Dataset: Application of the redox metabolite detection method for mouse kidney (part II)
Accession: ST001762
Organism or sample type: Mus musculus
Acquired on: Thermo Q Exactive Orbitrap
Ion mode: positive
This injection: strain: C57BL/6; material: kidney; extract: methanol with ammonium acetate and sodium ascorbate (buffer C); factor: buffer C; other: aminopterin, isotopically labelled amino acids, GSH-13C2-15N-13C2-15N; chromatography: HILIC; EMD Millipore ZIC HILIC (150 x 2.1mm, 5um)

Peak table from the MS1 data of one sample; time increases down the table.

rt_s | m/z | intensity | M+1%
299 | 264.053 | 7.2e5 | -
299 | 221.059 | 6.1e5 | -
299 | 208.100 | 5.0e5 | -
299 | 276.031 | 3.5e5 | -
299 | 276.039 | 1.2e5 | -
299 | 166.029 | 8.1e4 | -
300 | 193.100 | 4.5e5 | -
300 | 417.132 | 1.8e5 | -
300 | 526.091 | 1.5e5 | -
300 | 235.913 | 1.5e5 | -
300 | 158.112 | 1.3e5 | -
300 | 203.081 | 1.2e5 | -
300 | 242.113 | 1.0e5 | -
300 | 212.139 | 9.9e4 | -
302 | 250.104 | 3.9e5 | -
302 | 237.105 | 2.7e5 | -
302 | 246.144 | 2.0e5 | -
302 | 325.143 | 1.5e5 | -
302 | 317.149 | 9.4e4 | -
302 | 105.000 | 8.1e4 | -
303 | 171.113 | 8.4e5 | -
303 | 289.175 | 6.6e5 | 18
303 | 137.038 | 5.6e5 | -
303 | 194.117 | 4.8e5 | -
303 | 338.087 | 4.5e5 | -
303 | 312.152 | 4.1e5 | -
303 | 205.118 | 2.9e5 | -
303 | 464.373 | 2.6e5 | -
303 | 253.118 | 1.9e5 | -
303 | 399.250 | 1.8e5 | -
303 | 103.956 | 1.5e5 | -
303 | 291.064 | 1.4e5 | -
303 | 192.168 | 1.1e5 | -
303 | 86.990 | 9.7e4 | -
303 | 576.410 | 9.2e4 | -
303 | 167.107 | 8.4e4 | -
303 | 126.066 | 8.2e4 | -
305 | 276.180 | 1.2e6 | 18
305 | 130.086 | 1.1e6 | -
305 | 285.083 | 9.3e5 | 16
305 | 139.098 | 8.7e5 | 11
305 | 137.088 | 5.4e5 | -
305 | 247.128 | 5.0e5 | -
305 | 429.133 | 4.3e5 | -
305 | 224.058 | 4.0e5 | -
305 | 349.000 | 3.4e5 | -
305 | 311.991 | 3.2e5 | -
305 | 308.619 | 3.0e5 | -
305 | 172.115 | 2.4e5 | -
305 | 301.139 | 2.0e5 | -
305 | 356.027 | 1.9e5 | -
305 | 203.048 | 1.8e5 | -
305 | 246.110 | 1.6e5 | -
305 | 127.015 | 1.6e5 | -
305 | 408.273 | 1.6e5 | -
305 | 174.040 | 1.5e5 | -
305 | 532.384 | 1.4e5 | -
305 | 234.043 | 1.4e5 | -
305 | 341.156 | 1.2e5 | -
305 | 283.140 | 1.2e5 | -
305 | 97.991 | 1.1e5 | -
305 | 255.060 | 1.1e5 | -
305 | 277.085 | 9.9e4 | -
305 | 463.147 | 9.4e4 | -
305 | 74.024 | 8.7e4 | -
305 | 89.060 | 8.3e4 | -
306 | 276.196 | 8.3e5 | -
306 | 303.191 | 1.7e5 | -
306 | 154.072 | 1.1e5 | -
306 | 235.169 | 1.1e5 | -
306 | 254.124 | 1.1e5 | -
308 | 252.064 | 3.9e5 | -
308 | 205.133 | 2.2e5 | -
308 | 144.065 | 2.2e5 | -
308 | 330.008 | 1.2e5 | -
308 | 180.110 | 1.1e5 | -
308 | 327.087 | 1.1e5 | -
308 | 256.060 | 1.1e5 | -
308 | 136.038 | 1.0e5 | -
308 | 488.358 | 9.4e4 | -
308 | 135.080 | 8.4e4 | -
308 | 118.086 | 8.0e4 | -
309 | 254.057 | 9.9e5 | -
309 | 240.109 | 7.2e5 | -
309 | 296.017 | 6.2e5 | -
309 | 130.122 | 5.4e5 | -
309 | 183.101 | 3.6e5 | -
309 | 286.075 | 3.4e5 | -
309 | 252.159 | 2.0e5 | -
309 | 160.060 | 1.2e5 | -
309 | 690.156 | 1.2e5 | -
309 | 350.071 | 1.2e5 | -
309 | 144.138 | 1.1e5 | -
309 | 159.149 | 1.0e5 | -
309 | 278.049 | 1.0e5 | -
309 | 137.265 | 9.9e4 | -
309 | 131.089 | 9.3e4 | -
309 | 136.827 | 9.1e4 | -
309 | 492.404 | 8.6e4 | -
309 | 421.322 | 8.5e4 | -
311 | 164.037 | 5.9e5 | -
311 | 119.035 | 4.2e5 | -
311 | 388.092 | 3.7e5 | -
311 | 223.034 | 2.2e5 | -
311 | 330.059 | 2.2e5 | -
311 | 239.994 | 2.0e5 | -
311 | 114.055 | 1.7e5 | -
311 | 246.133 | 1.5e5 | -
311 | 272.100 | 1.4e5 | -
311 | 117.102 | 1.1e5 | -
311 | 364.136 | 1.1e5 | -
311 | 225.146 | 1.1e5 | -
311 | 156.077 | 8.4e4 | -
312 | 120.066 | 3.8e5 | -
312 | 303.071 | 2.7e5 | -
312 | 210.135 | 2.7e5 | -
312 | 110.035 | 1.2e5 | -
313 | 201.052 | 1.1e6 | -
313 | 146.027 | 6.0e5 | -
313 | 137.089 | 5.7e5 | -
313 | 137.056 | 2.8e5 | -
313 | 292.186 | 1.8e5 | -
313 | 149.064 | 1.7e5 | -
313 | 350.995 | 1.6e5 | -
313 | 547.063 | 1.5e5 | -
313 | 241.992 | 1.3e5 | -
313 | 538.163 | 1.2e5 | -
313 | 430.136 | 9.2e4 | -
313 | 170.165 | 9.2e4 | -
313 | 307.973 | 8.6e4 | -
315 | 137.058 | 3.3e5 | -
315 | 249.185 | 3.0e5 | -
315 | 137.031 | 2.5e5 | -
315 | 137.064 | 2.5e5 | -
315 | 245.186 | 2.4e5 | -
315 | 112.050 | 1.8e5 | -
315 | 344.581 | 1.2e5 | -
315 | 358.980 | 1.0e5 | -
315 | 98.984 | 9.8e4 | -
315 | 274.080 | 9.1e4 | -
315 | 357.282 | 7.8e4 | -
316 | 432.056 | 3.4e5 | -
316 | 181.009 | 3.4e5 | -
316 | 255.133 | 3.0e5 | -
316 | 417.040 | 9.6e4 | -
318 | 197.078 | 2.0e5 | -
318 | 137.029 | 1.7e5 | -
318 | 137.067 | 1.6e5 | -
318 | 237.123 | 1.5e5 | -
318 | 89.107 | 1.3e5 | -
318 | 226.097 | 9.6e4 | -
319 | 228.097 | 2.0e5 | -
319 | 196.983 | 1.2e5 | -
319 | 210.196 | 9.0e4 | -
319 | 576.409 | 8.3e4 | -
321 | 169.097 | 2.8e5 | -
321 | 175.999 | 1.5e5 | -
321 | 460.269 | 8.7e4 | -
322 | 137.041 | 7.8e5 | -
322 | 448.363 | 3.1e5 | -
322 | 129.102 | 2.7e5 | -
322 | 244.111 | 2.7e5 | -
322 | 320.206 | 1.9e5 | -
322 | 143.154 | 1.4e5 | -
322 | 265.140 | 1.1e5 | -
322 | 208.191 | 8.8e4 | -
324 | 200.128 | 5.5e5 | 12
324 | 178.086 | 3.8e5 | -
324 | 296.063 | 3.0e5 | -
324 | 384.067 | 1.2e5 | -
324 | 335.005 | 9.5e4 | -
324 | 277.116 | 8.7e4 | -
324 | 405.148 | 8.2e4 | -
325 | 256.096 | 4.3e5 | 20
325 | 160.025 | 3.4e5 | -
325 | 144.110 | 2.5e5 | -
325 | 322.035 | 7.9e4 | -
327 | 144.107 | 2.7e5 | -
327 | 159.021 | 1.6e5 | -
327 | 117.139 | 1.1e5 | -
327 | 183.078 | 8.4e4 | -
328 | 144.095 | 3.7e5 | -
328 | 269.110 | 3.0e5 | -
328 | 275.157 | 1.4e5 | -
328 | 132.096 | 1.2e5 | -
330 | 306.061 | 5.9e5 | -
330 | 159.034 | 1.3e5 | -
330 | 572.487 | 9.9e4 | -
330 | 356.229 | 8.8e4 | -
331 | 287.196 | 5.3e5 | 16
331 | 218.071 | 2.7e5 | -
331 | 411.147 | 2.4e5 | -
331 | 202.155 | 1.8e5 | -
331 | 144.147 | 1.5e5 | -
331 | 353.107 | 1.3e5 | -
331 | 383.148 | 1.1e5 | -
331 | 332.146 | 1.0e5 | -
331 | 282.221 | 9.8e4 | -
331 | 301.132 | 8.9e4 | -
331 | 403.256 | 8.2e4 | -
333 | 244.129 | 3.8e5 | -
333 | 457.080 | 2.4e5 | -
333 | 209.092 | 1.7e5 | -
333 | 217.154 | 1.4e5 | -
333 | 338.161 | 1.2e5 | -
333 | 665.288 | 1.1e5 | 79
333 | 454.118 | 9.0e4 | -
333 | 472.287 | 8.1e4 | -
333 | 475.104 | 8.1e4 | -
334 | 226.118 | 4.9e5 | -
334 | 337.015 | 3.1e5 | -
334 | 476.101 | 3.1e5 | -
334 | 555.172 | 2.4e5 | -
334 | 92.110 | 1.9e5 | -
334 | 310.130 | 1.9e5 | -
334 | 292.006 | 1.6e5 | -
334 | 325.053 | 1.4e5 | -
334 | 150.077 | 1.3e5 | -
334 | 370.233 | 1.1e5 | -
334 | 84.081 | 1.1e5 | -
334 | 270.144 | 1.1e5 | -
334 | 493.349 | 1.0e5 | -
334 | 522.111 | 9.6e4 | -
334 | 138.116 | 9.5e4 | -
336 | 298.114 | 1.3e6 | 13
336 | 419.133 | 1.2e6 | 16
336 | 321.042 | 1.2e6 | -
336 | 320.045 | 3.2e5 | -
336 | 145.099 | 3.0e5 | -
336 | 331.002 | 2.9e5 | -
336 | 255.118 | 2.2e5 | -
336 | 281.085 | 2.1e5 | -
336 | 293.065 | 1.7e5 | -
336 | 523.107 | 1.4e5 | -
336 | 122.069 | 1.3e5 | -
336 | 153.091 | 9.8e4 | -
336 | 266.111 | 9.2e4 | -
336 | 399.019 | 8.3e4 | -
337 | 259.103 | 5.8e5 | 11
337 | 435.107 | 3.6e5 | -
337 | 418.137 | 3.3e5 | -
337 | 85.028 | 3.2e5 | -
337 | 528.246 | 2.5e5 | -
337 | 121.028 | 2.3e5 | -
337 | 261.121 | 2.3e5 | -
337 | 144.111 | 1.5e5 | -
337 | 195.086 | 1.5e5 | -
337 | 242.150 | 1.2e5 | -
337 | 144.149 | 1.1e5 | -
337 | 221.092 | 8.2e4 | -
337 | 434.111 | 7.9e4 | -
338 | 229.118 | 9.8e5 | 15
338 | 442.209 | 5.9e5 | 23
338 | 558.220 | 4.6e5 | 23
338 | 132.107 | 2.0e5 | -
338 | 171.100 | 1.4e5 | -
338 | 133.099 | 1.3e5 | -
338 | 247.042 | 1.3e5 | -
338 | 347.217 | 1.0e5 | -
338 | 521.381 | 9.3e4 | -
338 | 117.091 | 9.1e4 | -
340 | 414.177 | 5.4e5 | -
340 | 180.087 | 3.7e5 | -
340 | 443.082 | 3.4e5 | -
340 | 251.100 | 2.2e5 | -
340 | 415.042 | 1.3e5 | -
340 | 441.212 | 1.3e5 | -
340 | 550.102 | 1.3e5 | -
341 | 316.086 | 3.6e5 | -
341 | 589.122 | 2.4e5 | -
341 | 557.223 | 1.4e5 | -
343 | 542.117 | 3.5e5 | -
343 | 344.118 | 2.4e5 | -
343 | 213.116 | 2.0e5 | -
343 | 395.044 | 1.5e5 | -
343 | 509.109 | 1.1e5 | -
343 | 97.991 | 1.1e5 | -
343 | 158.081 | 1.1e5 | -
344 | 85.028 | 9.9e5 | -
344 | 408.188 | 2.8e5 | -
344 | 127.039 | 2.4e5 | -
344 | 163.060 | 2.0e5 | -
344 | 196.060 | 1.9e5 | -
344 | 493.134 | 1.9e5 | -
344 | 313.140 | 1.9e5 | -
344 | 166.047 | 1.7e5 | -
344 | 127.061 | 1.4e5 | -
344 | 284.099 | 1.4e5 | -
344 | 174.039 | 1.2e5 | -
344 | 128.071 | 1.1e5 | -
344 | 131.162 | 1.1e5 | -
344 | 75.031 | 9.8e4 | -
344 | 120.055 | 8.1e4 | -
346 | 162.070 | 1.2e6 | -
346 | 144.065 | 6.1e5 | -
346 | 162.131 | 4.0e5 | -
346 | 152.071 | 3.4e5 | -
346 | 198.124 | 2.0e5 | -
346 | 200.032 | 1.9e5 | -
346 | 184.064 | 1.6e5 | -
347 | 186.112 | 1.0e6 | -
347 | 146.980 | 4.7e5 | -
347 | 206.040 | 4.2e5 | -
347 | 115.123 | 1.2e5 | -
349 | 137.041 | 6.4e5 | -
349 | 539.221 | 2.9e5 | -
350 | 85.028 | 1.3e6 | -
350 | 407.184 | 1.2e6 | -
350 | 163.073 | 7.0e5 | -
350 | 100.112 | 4.5e5 | -
350 | 146.165 | 3.6e5 | -
352 | 205.120 | 1.2e6 | -
352 | 357.188 | 3.4e5 | -
352 | 119.035 | 3.3e5 | -
352 | 293.074 | 3.2e5 | -
352 | 112.050 | 3.0e5 | -
352 | 102.091 | 2.3e5 | -
353 | 342.177 | 5.8e5 | -
353 | 279.159 | 2.4e5 | -
353 | 462.146 | 2.0e5 | -
355 | 184.064 | 2.5e5 | -
356 | 137.051 | 9.1e5 | -
356 | 388.219 | 8.4e5 | -
356 | 204.046 | 7.6e5 | -
356 | 303.191 | 7.4e5 | -
356 | 310.059 | 5.5e5 | -
356 | 432.162 | 4.6e5 | -
356 | 710.137 | 2.6e5 | -
358 | 205.121 | 1.1e6 | -
358 | 204.106 | 5.5e5 | -
358 | 233.113 | 3.3e5 | -
359 | 140.068 | 9.8e5 | -
359 | 561.156 | 9.6e5 | -
359 | 162.084 | 8.3e5 | -
359 | 137.050 | 7.6e5 | -
359 | 91.769 | 2.4e5 | -
361 | 408.149 | 6.8e5 | -
361 | 177.127 | 6.3e5 | -
361 | 139.050 | 5.0e5 | -
361 | 176.139 | 5.0e5 | -
361 | 159.117 | 4.0e5 | -
361 | 313.051 | 4.0e5 | -
362 | 118.071 | 1.1e6 | -
362 | 270.084 | 7.9e5 | -
362 | 352.244 | 6.0e5 | -
362 | 106.086 | 3.1e5 | -
363 | 236.162 | 9.9e5 | -
363 | 219.097 | 5.5e5 | -
363 | 356.279 | 3.0e5 | -
363 | 228.232 | 2.8e5 | -
365 | 384.213 | 8.6e5 | -
365 | 191.175 | 6.1e5 | -
365 | 123.055 | 5.6e5 | -
366 | 381.085 | 1.1e6 | -
366 | 210.061 | 9.6e5 | -
368 | 365.228 | 5.6e5 | -
369 | 187.126 | 5.8e5 | -
369 | 152.128 | 3.0e5 | -
369 | 73.089 | 2.8e5 | -
371 | 161.096 | 7.0e5 | -
371 | 195.123 | 2.6e5 | -
372 | 104.053 | 8.5e5 | -
372 | 418.139 | 5.7e5 | -
374 | 479.149 | 4.0e5 | -
374 | 288.191 | 2.7e5 | -
375 | 218.138 | 6.1e5 | -
375 | 372.151 | 1.8e5 | -
377 | 102.055 | 3.9e5 | -
377 | 249.185 | 3.7e5 | -
377 | 144.065 | 3.7e5 | -
377 | 338.138 | 3.0e5 | -
377 | 448.363 | 2.2e5 | -
377 | 342.118 | 1.8e5 | -
377 | 146.060 | 1.6e5 | -
378 | 172.060 | 1.3e6 | -
378 | 234.145 | 1.2e6 | -
378 | 219.195 | 2.4e5 | -
378 | 274.035 | 2.3e5 | -
378 | 332.134 | 2.1e5 | -
378 | 152.062 | 1.8e5 | -
378 | 350.155 | 1.7e5 | -
380 | 387.176 | 6.1e5 | -
380 | 286.139 | 4.7e5 | -
380 | 867.191 | 4.5e5 | -
380 | 227.043 | 3.8e5 | -
380 | 420.197 | 3.4e5 | -
380 | 258.108 | 2.7e5 | -
380 | 421.335 | 2.5e5 | -
380 | 758.569 | 2.2e5 | -
380 | 284.079 | 2.2e5 | -
380 | 236.998 | 2.0e5 | -
380 | 333.334 | 1.7e5 | -
380 | 144.011 | 1.7e5 | -
380 | 304.248 | 1.6e5 | -
380 | 159.092 | 1.6e5 | -
380 | 199.169 | 1.4e5 | -
380 | 783.571 | 1.4e5 | -
380 | 426.186 | 1.3e5 | -
380 | 204.033 | 1.2e5 | -
380 | 322.295 | 7.9e4 | -
